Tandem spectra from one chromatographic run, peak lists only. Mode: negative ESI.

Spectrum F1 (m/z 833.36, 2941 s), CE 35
large (above 25% of base peak): [599.31	600.43]
small (below 25%): [786.55	589.91	787.47	773.52	742.10	695.40	774.86	590.85]

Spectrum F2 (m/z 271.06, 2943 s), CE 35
large (above 25% of base peak): [150.88]
small (below 25%): [176.96	151.88	106.90	118.99	164.98	227.05]

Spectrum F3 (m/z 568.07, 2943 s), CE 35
large (above 25% of base peak): [347.78]
small (below 25%): [206.92	304.09	521.81	500.76	499.15	348.72	322.80	520.72	522.80]

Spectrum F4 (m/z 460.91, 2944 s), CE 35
large (above 25% of base peak): [402.83]
small (below 25%): [403.95	218.88	414.65	415.75	413.75	160.93	393.08]

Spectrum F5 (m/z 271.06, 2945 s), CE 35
large (above 25% of base peak): [150.92]
small (below 25%): [176.98	152.02	164.92	119.10	107.03	227.01]

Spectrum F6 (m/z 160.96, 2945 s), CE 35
large (above 25% of base peak): [160.95	124.91]
small (below 25%): [143.18	130.95	88.88	113.00	132.88	104.93	92.68	126.90]

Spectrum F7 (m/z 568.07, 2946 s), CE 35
large (above 25% of base peak): [347.82]
small (below 25%): [207.03	304.05	500.79	500.01	508.77	522.91	521.75	510.73	484.84]

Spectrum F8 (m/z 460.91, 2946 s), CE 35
large (above 25% of base peak): [402.82]
small (below 25%): [403.85	415.95	218.88	392.93	414.86	160.87	413.77	416.79]

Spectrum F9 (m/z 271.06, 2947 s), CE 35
large (above 25% of base peak): [150.92]
small (below 25%): [177.02	152.00	106.97	165.06	227.06]

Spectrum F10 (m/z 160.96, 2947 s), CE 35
large (above 25% of base peak): [161.01	125.01]
small (below 25%): [89.03	142.95	130.94	118.95	114.84	83.03	113.01	101.68]

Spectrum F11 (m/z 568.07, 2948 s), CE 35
large (above 25% of base peak): [347.83]
small (below 25%): [206.95	304.03	500.61	521.30	522.17	498.88	523.11	508.54	218.93]

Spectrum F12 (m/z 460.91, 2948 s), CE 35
large (above 25% of base peak): [402.80]
small (below 25%): [403.80	218.91	414.12	415.76	160.89	416.60	414.95	371.89	413.33]

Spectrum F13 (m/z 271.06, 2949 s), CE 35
large (above 25% of base peak): [150.92]
small (below 25%): [176.89	151.90	164.97	119.11	106.94]

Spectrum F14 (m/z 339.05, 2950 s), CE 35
large (above 25% of base peak): [271.07]
small (below 25%): [272.07	292.92	280.81]

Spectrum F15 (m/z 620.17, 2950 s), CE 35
large (above 25% of base peak): [270.98	574.79]
small (below 25%): [551.76	550.74	572.80	552.86	573.73	484.71	462.89	601.50]

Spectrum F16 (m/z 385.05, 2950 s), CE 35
large (above 25% of base peak): [338.79]
small (below 25%): [347.86	271.13	339.89	341.96	326.80]

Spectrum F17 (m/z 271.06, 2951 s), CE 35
large (above 25% of base peak): [150.91]
small (below 25%): [176.93	151.93	164.95	106.96	118.86	124.96]

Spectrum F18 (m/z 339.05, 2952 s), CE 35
large (above 25% of base peak): [271.03]
small (below 25%): [271.97	292.93	280.83]

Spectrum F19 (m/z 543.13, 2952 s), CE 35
large (above 25% of base peak): [270.99]
small (below 25%): [496.86]

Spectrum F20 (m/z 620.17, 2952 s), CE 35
large (above 25% of base peak): [271.08	574.64	552.85]
small (below 25%): [573.73	550.70	572.98	551.75	354.99	483.84	484.70]

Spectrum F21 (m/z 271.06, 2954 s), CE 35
large (above 25% of base peak): [150.92]
small (below 25%): [176.92	151.90	165.02	106.98	119.06]

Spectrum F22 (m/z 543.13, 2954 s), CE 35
large (above 25% of base peak): [271.03]

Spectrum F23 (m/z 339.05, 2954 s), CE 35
large (above 25% of base peak): [271.06]
small (below 25%): [272.05	292.92]

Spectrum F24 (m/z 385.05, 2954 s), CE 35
large (above 25% of base peak): [338.86]
small (below 25%): [270.99	347.85	339.92]

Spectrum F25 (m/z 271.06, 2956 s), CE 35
large (above 25% of base peak): [150.95]
small (below 25%): [176.90	151.88	165.00	106.96	124.96	118.96]

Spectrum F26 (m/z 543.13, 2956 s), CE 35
large (above 25% of base peak): [270.97]

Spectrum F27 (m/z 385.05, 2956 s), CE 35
large (above 25% of base peak): [338.82]
small (below 25%): [271.01	347.94	339.93]

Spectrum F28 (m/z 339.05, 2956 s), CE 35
large (above 25% of base peak): [271.02]
small (below 25%): [271.99	292.97]

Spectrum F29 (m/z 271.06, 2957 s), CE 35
large (above 25% of base peak): [150.91]
small (below 25%): [176.88	151.97	164.94	119.02	106.88]

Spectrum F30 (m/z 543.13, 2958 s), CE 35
large (above 25% of base peak): [270.96]

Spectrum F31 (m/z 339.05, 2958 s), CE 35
large (above 25% of base peak): [270.99]
small (below 25%): [272.02	292.95]

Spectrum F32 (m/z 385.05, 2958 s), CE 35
large (above 25% of base peak): [338.77]
small (below 25%): [271.05	339.81	347.94]

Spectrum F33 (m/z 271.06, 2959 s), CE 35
large (above 25% of base peak): [150.93]
small (below 25%): [176.92	152.00	164.92	106.94]

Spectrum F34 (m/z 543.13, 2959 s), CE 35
large (above 25% of base peak): [270.99]

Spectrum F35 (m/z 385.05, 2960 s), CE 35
large (above 25% of base peak): [338.74]
small (below 25%): [271.07	339.82]

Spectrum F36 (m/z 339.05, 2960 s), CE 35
large (above 25% of base peak): [271.03]
small (below 25%): [272.01	292.98]

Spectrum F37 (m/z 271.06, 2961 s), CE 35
large (above 25% of base peak): [150.91]
small (below 25%): [176.91	152.01	165.01	119.08	178.06	107.02]

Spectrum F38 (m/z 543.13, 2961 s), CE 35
large (above 25% of base peak): [270.96]

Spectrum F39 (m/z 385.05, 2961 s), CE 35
large (above 25% of base peak): [338.79]
small (below 25%): [271.07]

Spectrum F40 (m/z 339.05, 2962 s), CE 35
large (above 25% of base peak): [271.05]
small (below 25%): [272.00	292.92]

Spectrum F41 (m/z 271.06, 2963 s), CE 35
large (above 25% of base peak): [150.96]
small (below 25%): [176.91	151.97	165.03	106.92	125.04	118.89]

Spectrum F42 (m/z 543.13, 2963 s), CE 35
large (above 25% of base peak): [270.99]

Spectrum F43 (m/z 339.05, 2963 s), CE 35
large (above 25% of base peak): [270.99]
small (below 25%): [271.99	293.03]

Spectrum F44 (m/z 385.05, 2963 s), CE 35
large (above 25% of base peak): [338.83]
small (below 25%): [271.10]

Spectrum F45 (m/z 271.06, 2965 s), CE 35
large (above 25% of base peak): [150.92]
small (below 25%): [176.91	152.01	164.91	106.96	118.94	125.00]

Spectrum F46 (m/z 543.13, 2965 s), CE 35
large (above 25% of base peak): [270.99]

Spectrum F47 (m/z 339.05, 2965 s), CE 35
large (above 25% of base peak): [271.01]
small (below 25%): [271.99	292.95]

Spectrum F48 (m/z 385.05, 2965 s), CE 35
large (above 25% of base peak): [338.78]
small (below 25%): [270.99	347.83]

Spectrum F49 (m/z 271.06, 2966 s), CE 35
large (above 25% of base peak): [150.93]
small (below 25%): [176.94	151.94	106.91	164.99	119.01]

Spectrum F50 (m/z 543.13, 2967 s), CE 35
large (above 25% of base peak): [271.03]

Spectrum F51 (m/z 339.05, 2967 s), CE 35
large (above 25% of base peak): [271.03]
small (below 25%): [271.98	292.94]

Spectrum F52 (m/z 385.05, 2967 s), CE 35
large (above 25% of base peak): [338.75]
small (below 25%): [271.03	347.89	339.85]

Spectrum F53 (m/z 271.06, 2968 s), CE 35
large (above 25% of base peak): [150.91]
small (below 25%): [176.88	151.87	164.92	106.98	118.91]

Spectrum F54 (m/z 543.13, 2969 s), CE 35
large (above 25% of base peak): [270.98]
small (below 25%): [496.85]

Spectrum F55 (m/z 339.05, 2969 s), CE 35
large (above 25% of base peak): [270.98]
small (below 25%): [272.00	292.92]

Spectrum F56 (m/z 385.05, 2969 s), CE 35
large (above 25% of base peak): [338.82]
small (below 25%): [270.99	347.75	339.93]

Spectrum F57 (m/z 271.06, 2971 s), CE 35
large (above 25% of base peak): [150.88]
small (below 25%): [177.06	151.99	164.91	106.92	227.04]

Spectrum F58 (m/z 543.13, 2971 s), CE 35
large (above 25% of base peak): [271.01]
small (below 25%): [496.84	498.08	498.89	474.59	495.74	484.03	406.93]

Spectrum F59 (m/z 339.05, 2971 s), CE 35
large (above 25% of base peak): [270.99]
small (below 25%): [272.00	292.95	280.81]

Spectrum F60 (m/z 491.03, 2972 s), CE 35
large (above 25% of base peak): [271.05	422.78	444.91	446.16	443.91	354.75	406.01]
small (below 25%): [447.16	401.92	472.95]

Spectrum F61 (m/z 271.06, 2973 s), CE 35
large (above 25% of base peak): [150.93]
small (below 25%): [176.95	151.92	164.94	106.97	119.01	125.01]

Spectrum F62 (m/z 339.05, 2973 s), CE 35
large (above 25% of base peak): [271.02]
small (below 25%): [272.03	280.92	293.04]

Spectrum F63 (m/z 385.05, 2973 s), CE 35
large (above 25% of base peak): [338.85]
small (below 25%): [347.82	326.73	271.10	316.77	342.05	348.88	339.93]

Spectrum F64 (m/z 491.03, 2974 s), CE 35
large (above 25% of base peak): [422.60	354.82	443.71	445.55	270.96	444.70	447.83]
small (below 25%): [446.65	350.97	423.54]

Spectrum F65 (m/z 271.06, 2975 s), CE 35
large (above 25% of base peak): [150.92]
small (below 25%): [176.88	151.98	165.03	106.98	119.03]

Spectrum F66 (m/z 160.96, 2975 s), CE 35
large (above 25% of base peak): [160.94	124.93	142.96]
small (below 25%): [131.03	88.78	113.06	104.88	133.90	103.85	126.24]

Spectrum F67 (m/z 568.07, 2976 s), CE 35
large (above 25% of base peak): [347.85]
small (below 25%): [206.87	304.08	498.80	500.18	508.79	521.95	501.00	524.70	324.95]

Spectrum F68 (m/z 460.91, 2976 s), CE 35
large (above 25% of base peak): [402.81]
small (below 25%): [403.83	218.93	414.06	415.95	392.81	414.81	160.99	304.07	416.85]

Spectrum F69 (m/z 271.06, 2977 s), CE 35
large (above 25% of base peak): [150.95]
small (below 25%): [176.97	151.89	165.07	106.96	118.97	125.00	227.01]

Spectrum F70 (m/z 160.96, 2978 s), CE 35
large (above 25% of base peak): [160.83	124.93]
small (below 25%): [130.97	126.02	112.78	143.14	89.06	100.43	81.02	126.83]

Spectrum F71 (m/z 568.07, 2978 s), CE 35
large (above 25% of base peak): [347.83	207.01]
small (below 25%): [500.74	303.98	510.67	498.70	524.66	324.87	521.82	348.90]

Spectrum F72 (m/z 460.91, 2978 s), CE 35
large (above 25% of base peak): [402.78]
small (below 25%): [403.88	218.92	416.23	413.78	392.87	414.59	161.09	206.98	417.84]

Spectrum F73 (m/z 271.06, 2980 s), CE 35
large (above 25% of base peak): [150.92]
small (below 25%): [176.88	151.87	106.94	164.95	227.04	118.97	124.98]

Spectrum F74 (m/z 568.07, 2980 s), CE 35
large (above 25% of base peak): [347.79]
small (below 25%): [207.11	304.09	500.68	522.13	218.99	510.33	322.90	521.14	430.93]

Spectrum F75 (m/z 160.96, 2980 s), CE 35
large (above 25% of base peak): [160.84	124.83]
small (below 25%): [129.03	112.83	88.99	119.31	130.92	100.73	143.05	121.03]

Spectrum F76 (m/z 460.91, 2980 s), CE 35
large (above 25% of base peak): [402.79]
small (below 25%): [403.96	218.84	415.74	413.86	160.98	414.82	392.90	416.74	391.85]

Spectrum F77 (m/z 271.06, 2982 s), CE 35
large (above 25% of base peak): [150.90]
small (below 25%): [176.95	151.97	165.03	227.16	106.92	125.05]

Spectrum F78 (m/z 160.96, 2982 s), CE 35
large (above 25% of base peak): [160.99	124.90]
small (below 25%): [112.98	132.88	142.93	88.97	117.01	125.93	130.92	101.05]

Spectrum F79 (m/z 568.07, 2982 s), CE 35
large (above 25% of base peak): [347.78]
small (below 25%): [207.04	304.06	500.77	521.64	498.93	522.83	524.40	520.69	348.86]

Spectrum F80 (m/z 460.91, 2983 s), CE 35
large (above 25% of base peak): [402.79]
small (below 25%): [403.81	218.96	413.78	414.44	415.92	415.07	160.93]

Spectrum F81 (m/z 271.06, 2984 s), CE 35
large (above 25% of base peak): [150.93]
small (below 25%): [176.95	151.94	165.07	226.90	106.98	226.04]

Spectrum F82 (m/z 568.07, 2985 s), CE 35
large (above 25% of base peak): [347.83]
small (below 25%): [207.05	304.06	500.81	521.80	432.78	521.15	520.30	218.88	323.04]

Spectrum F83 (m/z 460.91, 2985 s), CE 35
large (above 25% of base peak): [402.77]
small (below 25%): [403.81	218.93	413.84	415.80	160.84	414.68	207.08]

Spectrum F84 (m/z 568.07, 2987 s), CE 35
large (above 25% of base peak): [347.88]
small (below 25%): [206.98	500.74	498.75	304.07	521.77	348.90	482.63	550.33	218.92]

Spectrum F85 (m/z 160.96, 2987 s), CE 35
large (above 25% of base peak): [124.91	160.98]
small (below 25%): [116.70	142.92	140.80	115.96	100.80	126.99	126.03	89.06]

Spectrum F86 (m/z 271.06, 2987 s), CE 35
large (above 25% of base peak): [150.93]
small (below 25%): [176.96	151.94	226.96	164.98	125.02	106.88	252.99	202.93]

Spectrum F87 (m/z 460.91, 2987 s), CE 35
large (above 25% of base peak): [402.78]
small (below 25%): [403.81	219.02	413.76	415.74	416.70	160.92	392.68	414.67	304.03]

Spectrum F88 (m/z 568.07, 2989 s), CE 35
large (above 25% of base peak): [347.79]
small (below 25%): [206.89	304.02	500.65	521.81	521.10	322.75	348.92	498.84	218.90]

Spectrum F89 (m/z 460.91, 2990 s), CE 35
large (above 25% of base peak): [402.80]
small (below 25%): [403.86	218.76	414.69	415.82	161.01	413.84	392.92]

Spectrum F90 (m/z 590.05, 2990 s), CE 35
large (above 25% of base peak): [522.79	448.87	304.09	532.03	207.10]
small (below 25%): [544.26	532.84	542.74	511.28	305.05]

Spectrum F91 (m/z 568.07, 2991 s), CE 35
large (above 25% of base peak): [347.78]
small (below 25%): [304.04	207.08	521.78	500.13	500.87	218.99	510.67	498.71	522.77]

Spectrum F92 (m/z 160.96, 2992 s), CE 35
large (above 25% of base peak): [160.95	124.96]
small (below 25%): [112.98	71.10	84.95	126.03	130.05]

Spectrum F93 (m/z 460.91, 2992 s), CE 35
large (above 25% of base peak): [402.84]
small (below 25%): [403.90	218.96	392.91	414.50	415.73	160.91	416.98	413.70	207.04]

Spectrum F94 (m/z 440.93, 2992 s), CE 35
large (above 25% of base peak): [218.93	220.94]
small (below 25%): [286.90	372.89	160.96	394.85	219.90	372.21	288.88	396.74]

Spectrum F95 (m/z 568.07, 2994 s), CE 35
large (above 25% of base peak): [347.80]
small (below 25%): [207.05	304.09	500.88	520.86	521.81	348.95	523.00	524.62	219.00]

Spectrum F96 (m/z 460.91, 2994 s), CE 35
large (above 25% of base peak): [402.77]
small (below 25%): [403.87	218.85	413.64	415.72	160.94	414.52	392.91	416.81	391.68]

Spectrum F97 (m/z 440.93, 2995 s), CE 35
large (above 25% of base peak): [218.88	220.83]
small (below 25%): [372.68	219.88	286.83	288.90	396.71	160.96	394.93	221.82]

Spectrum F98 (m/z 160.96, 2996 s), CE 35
large (above 25% of base peak): [160.86	124.87]
small (below 25%): [84.77	58.84	118.93	115.89	81.02	126.92	125.84	105.80]

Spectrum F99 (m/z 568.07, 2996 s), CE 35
large (above 25% of base peak): [347.91]
small (below 25%): [206.98	304.04	500.79	521.79	524.47	219.00	322.66	522.70	347.30]

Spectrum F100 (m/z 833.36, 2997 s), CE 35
large (above 25% of base peak): [599.31	600.23]
small (below 25%): [786.84	589.91	592.06	785.85	763.57	764.51	591.01	772.94]

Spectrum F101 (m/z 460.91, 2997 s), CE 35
large (above 25% of base peak): [402.76]
small (below 25%): [403.84	218.90	413.84	160.99	415.84	414.58	392.86	207.11]

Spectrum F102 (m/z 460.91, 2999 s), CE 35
large (above 25% of base peak): [402.77]
small (below 25%): [218.93	403.87	413.96	415.27	161.02	392.97	416.35	324.93]

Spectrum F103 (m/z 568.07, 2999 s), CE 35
large (above 25% of base peak): [347.83]
small (below 25%): [207.07	304.08	500.74	521.90	324.67	218.98	524.16	498.79	323.08]

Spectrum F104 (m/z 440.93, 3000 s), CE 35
large (above 25% of base peak): [218.87	220.88]
small (below 25%): [372.60	286.91	219.87	162.89	373.68	160.76	394.70	288.86]

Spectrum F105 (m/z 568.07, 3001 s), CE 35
large (above 25% of base peak): [347.81]
small (below 25%): [207.05	304.12	500.58	519.72	432.42	521.83	524.81	520.90	522.73]

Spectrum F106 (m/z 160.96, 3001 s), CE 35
large (above 25% of base peak): [160.90	125.00]
small (below 25%): [130.96	142.96	113.09	89.02	85.05	117.10	80.83	73.18]

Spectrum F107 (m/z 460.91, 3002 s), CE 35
large (above 25% of base peak): [402.83]
small (below 25%): [403.93	218.91	413.87	160.91	414.80	392.93	415.88	416.68	206.93]

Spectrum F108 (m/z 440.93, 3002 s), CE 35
large (above 25% of base peak): [218.84	220.86	286.88]
small (below 25%): [219.82	372.87	396.78	162.78	288.85	160.92	394.75]

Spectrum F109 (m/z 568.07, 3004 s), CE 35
large (above 25% of base peak): [347.85]
small (below 25%): [206.91	304.12	500.82	218.96	499.96	524.69	508.79	498.66	322.57]

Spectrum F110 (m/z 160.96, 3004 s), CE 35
large (above 25% of base peak): [160.95	124.94]
small (below 25%): [131.06	113.25	99.06	90.89	117.12	115.11	101.11	74.91]

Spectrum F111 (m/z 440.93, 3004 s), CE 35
large (above 25% of base peak): [218.88	220.88]
small (below 25%): [219.98	372.84	286.85	396.78	288.84	160.99	373.84	162.97]

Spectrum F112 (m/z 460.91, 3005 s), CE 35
large (above 25% of base peak): [402.81]
small (below 25%): [403.79	218.87	414.81	160.96	413.76	415.78	392.67	416.51]

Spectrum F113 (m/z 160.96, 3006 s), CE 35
large (above 25% of base peak): [160.99	124.88]
small (below 25%): [130.93	112.93	116.80	88.98	125.91	87.91	121.28	82.77]

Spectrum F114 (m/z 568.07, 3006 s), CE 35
large (above 25% of base peak): [347.92]
small (below 25%): [207.07	500.90	304.09	500.28	498.91	521.77	498.04	349.07	522.80]

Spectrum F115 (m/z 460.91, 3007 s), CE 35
large (above 25% of base peak): [402.78]
small (below 25%): [403.87	218.85	414.07	415.92	160.90	392.96	416.70	414.95]

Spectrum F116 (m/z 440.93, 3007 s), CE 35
large (above 25% of base peak): [220.85	218.78	219.86	372.79]
small (below 25%): [286.87	288.87	160.98	163.02	394.13	395.07]

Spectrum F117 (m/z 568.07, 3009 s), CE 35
large (above 25% of base peak): [347.98	303.99]
small (below 25%): [206.95	521.72	500.94	347.34	499.01	218.86	522.85	464.92]

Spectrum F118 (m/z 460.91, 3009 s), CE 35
large (above 25% of base peak): [402.77]
small (below 25%): [403.88	218.98	414.62	413.76	160.85	392.88	415.68	416.58	219.98]

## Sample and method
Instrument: Thermo Scientific LTQ FT
Repository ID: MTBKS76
